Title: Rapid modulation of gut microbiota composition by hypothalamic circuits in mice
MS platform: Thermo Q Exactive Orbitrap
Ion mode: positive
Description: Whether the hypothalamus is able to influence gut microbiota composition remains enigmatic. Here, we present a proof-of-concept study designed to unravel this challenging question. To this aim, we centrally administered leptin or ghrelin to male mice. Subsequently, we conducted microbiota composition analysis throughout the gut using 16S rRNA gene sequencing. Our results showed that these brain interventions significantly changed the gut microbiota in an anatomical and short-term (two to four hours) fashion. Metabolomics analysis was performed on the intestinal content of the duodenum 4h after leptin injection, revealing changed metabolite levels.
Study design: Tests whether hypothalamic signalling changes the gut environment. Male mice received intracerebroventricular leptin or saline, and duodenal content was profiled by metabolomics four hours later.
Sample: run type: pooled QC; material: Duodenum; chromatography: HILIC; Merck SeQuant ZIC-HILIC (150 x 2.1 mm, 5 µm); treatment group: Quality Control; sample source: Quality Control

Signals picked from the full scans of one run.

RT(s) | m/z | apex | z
461 | 517.3302 | 1.6e5 | -
461 | 127.0866 | 1.5e5 | -
461 | 115.0865 | 1.5e5 | -
461 | 103.9552 | 1.2e5 | -
461 | 388.2535 | 1.2e5 | -
461 | 108.0574 | 9.8e4 | -
461 | 69.0448 | 9.0e4 | -
461 | 300.2012 | 7.6e4 | -
461 | 123.0853 | 6.2e4 | -
464 | 110.0200 | 1.0e6 | -
464 | 204.1229 | 8.5e5 | -
464 | 376.2226 | 8.4e5 | 1
464 | 101.0597 | 7.9e5 | -
464 | 679.3825 | 7.4e5 | -
464 | 508.3397 | 7.0e5 | -
464 | 768.5529 | 6.1e5 | 1
464 | 67.0418 | 5.4e5 | -
464 | 348.1947 | 5.2e5 | -
464 | 413.2753 | 5.2e5 | -
464 | 122.0964 | 4.8e5 | -
464 | 64.0160 | 3.8e5 | -
464 | 194.0480 | 3.2e5 | -
464 | 376.3206 | 2.9e5 | -
464 | 445.2474 | 2.0e5 | -
464 | 96.0808 | 1.9e5 | -
464 | 150.0583 | 1.9e5 | -
464 | 172.1330 | 1.2e5 | -
464 | 122.0600 | 1.2e5 | -
464 | 306.2788 | 1.0e5 | -
464 | 342.2489 | 9.9e4 | -
464 | 81.0644 | 9.0e4 | -
464 | 147.1208 | 8.7e4 | -
464 | 82.0526 | 8.1e4 | -
464 | 532.3130 | 8.0e4 | -
464 | 100.0392 | 6.8e4 | -
464 | 132.0655 | 6.5e4 | -
468 | 188.1279 | 1.7e6 | -
468 | 507.2732 | 1.1e6 | -
468 | 297.1261 | 6.2e5 | -
468 | 160.1205 | 5.1e5 | -
468 | 304.1020 | 4.6e5 | -
468 | 122.0270 | 2.7e5 | -
468 | 506.3241 | 2.5e5 | -
468 | 156.1382 | 2.1e5 | -
468 | 447.2624 | 2.0e5 | -
468 | 171.1129 | 1.8e5 | -
468 | 500.3435 | 1.5e5 | -
468 | 128.0705 | 1.4e5 | -
468 | 139.0865 | 1.0e5 | -
468 | 212.1492 | 1.0e5 | -
468 | 155.1178 | 9.1e4 | -
468 | 109.5216 | 8.0e4 | -
468 | 131.0925 | 6.4e4 | -
468 | 256.1750 | 6.2e4 | -
471 | 83.0629 | 1.1e6 | -
471 | 394.1792 | 9.6e5 | -
471 | 274.1757 | 4.3e5 | -
471 | 204.0865 | 4.3e5 | -
471 | 128.0818 | 4.1e5 | -
471 | 70.0647 | 3.6e5 | -
471 | 360.1934 | 1.9e5 | -
471 | 371.3259 | 1.9e5 | -
471 | 505.3012 | 1.9e5 | -
471 | 476.2766 | 1.8e5 | -
471 | 201.1232 | 1.7e5 | -
471 | 225.0980 | 1.7e5 | -
471 | 109.0761 | 1.5e5 | -
471 | 459.2624 | 1.3e5 | -
471 | 150.0775 | 1.2e5 | -
471 | 332.2066 | 1.0e5 | -
471 | 120.1019 | 9.5e4 | -
471 | 151.0964 | 9.3e4 | -
471 | 67.0292 | 9.0e4 | -
471 | 432.2802 | 8.0e4 | -
471 | 131.1179 | 6.4e4 | -
471 | 260.1488 | 5.6e4 | -
474 | 343.2951 | 7.5e5 | -
474 | 449.2758 | 5.9e5 | -
474 | 268.1037 | 5.4e5 | -
474 | 138.0912 | 4.6e5 | -
474 | 83.0646 | 2.5e5 | -
474 | 546.3283 | 2.2e5 | -
474 | 360.2019 | 2.2e5 | -
474 | 121.0648 | 1.7e5 | -
474 | 83.0671 | 1.6e5 | -
474 | 145.1334 | 1.5e5 | -
474 | 83.0660 | 1.4e5 | -
474 | 111.0553 | 1.2e5 | -
474 | 147.0764 | 8.3e4 | -
474 | 138.9955 | 8.0e4 | -
474 | 377.3238 | 7.6e4 | -
474 | 96.0574 | 7.3e4 | -
477 | 316.1751 | 1.9e6 | -
477 | 401.2755 | 1.7e6 | 1
477 | 88.0757 | 1.5e6 | 1
477 | 130.1590 | 1.4e6 | 1
477 | 206.0446 | 1.3e6 | -
477 | 182.9851 | 1.1e6 | -
477 | 116.0706 | 8.2e5 | -
477 | 759.5725 | 5.5e5 | -
